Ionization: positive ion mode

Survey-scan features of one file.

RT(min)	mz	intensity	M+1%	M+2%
2.80	422.733	1.3e4	53	-
2.80	447.598	1.3e4	65	-
2.80	670.894	5.6e3	38	-
2.80	305.152	5.2e3	44	-
2.80	592.282	4.8e3	59	-
2.81	462.254	2.0e4	-	-
2.81	314.069	1.1e4	16	-
2.81	250.608	5.8e3	-	-
2.82	433.981	1.8e4	42	-
2.82	434.231	1.3e4	-	-
2.82	429.731	6.4e3	-	-
2.82	590.957	5.0e3	115	-
2.82	236.999	5.0e3	-	-
2.82	443.470	4.9e3	-	-
2.82	578.302	2.8e4	100	-
2.82	521.783	1.8e4	59	-
2.82	429.482	8.1e3	52	-
2.82	272.936	7.7e3	-	-
2.82	529.309	5.5e3	59	-
2.82	443.721	5.5e3	-	-
2.82	257.979	5.1e3	-	-
2.83	469.257	5.5e3	-	-
2.84	476.305	2.2e4	20	-
2.84	481.262	1.7e4	-	-
2.84	498.944	7.9e3	83	-
2.84	596.315	6.8e3	53	-
2.84	308.481	8.1e3	22	-
2.84	441.272	5.1e3	-	-
2.85	307.483	3.8e4	22	-
2.85	431.998	1.9e4	18	-
2.85	597.989	9.7e3	29	18
2.85	376.562	7.3e3	58	-
2.85	299.492	7.0e3	38	-
2.85	451.991	6.2e3	-	-
2.85	451.740	6.1e3	64	-
2.86	400.186	1.4e4	27	-
2.86	578.253	8.8e3	92	-
2.86	554.264	6.7e3	76	-
2.86	378.203	5.9e3	-	-
2.86	202.086	5.2e3	-	-
2.87	433.939	1.1e4	53	-
2.87	434.193	1.1e4	-	-
2.87	470.254	9.5e3	-	-
2.87	847.897	7.2e3	111	-
2.87	478.985	5.8e3	69	-
2.87	481.219	5.1e3	54	-
2.87	402.940	2.1e4	-	-
2.87	625.662	2.0e4	101	-
2.87	402.688	1.9e4	-	-
2.87	785.894	1.6e4	18	-
2.87	524.935	1.4e4	-	-
2.87	403.195	9.9e3	-	-
2.87	532.287	6.6e3	35	-
2.88	393.955	2.6e4	-	-
2.88	360.186	2.5e4	55	-
2.88	474.909	1.9e4	83	-
2.88	785.394	1.9e4	86	-
2.88	536.582	1.6e4	83	-
2.88	539.779	1.4e4	52	-
2.88	531.794	9.6e3	24	-
2.88	501.603	8.7e3	83	-
2.88	521.039	5.8e3	-	-
2.88	886.526	5.7e3	-	-
2.88	804.364	4.9e3	73	-
2.89	562.625	9.3e3	87	-
2.90	487.217	7.2e3	29	-
2.90	502.267	4.9e3	-	-
2.90	502.517	4.8e3	-	-
2.91	520.332	1.5e4	-	-
2.91	445.257	8.3e3	29	-
2.91	462.741	5.2e3	48	-
2.91	257.979	5.1e3	-	-
2.91	525.287	1.2e4	-	-
2.91	445.265	8.0e3	-	-
2.91	445.007	6.1e3	76	-
2.91	231.907	5.9e3	-	-
2.91	583.545	5.8e3	90	-
2.92	612.714	5.4e3	-	-
2.92	583.804	1.6e4	40	-
2.92	612.506	6.2e3	-	-
2.93	572.815	3.2e4	56	-
2.93	394.863	1.3e4	-	-
2.93	591.787	1.1e4	57	-
2.93	471.258	6.0e3	46	-
2.93	532.618	1.3e4	88	-
2.93	389.199	9.4e3	72	-
2.94	532.628	1.3e4	-	-
2.94	528.790	6.7e3	-	-
2.95	400.243	2.6e4	66	-
2.95	610.846	1.6e4	56	-
2.95	412.881	1.1e4	69	-
2.95	514.804	1.1e4	62	-
2.95	441.270	5.6e3	70	-
2.95	619.317	4.9e3	-	-
2.95	671.813	4.0e4	79	-
2.95	460.862	2.1e4	70	-
2.95	345.900	1.5e4	31	-
2.95	346.149	1.0e4	-	-
2.95	434.220	8.2e3	-	-
2.95	690.784	8.0e3	72	-
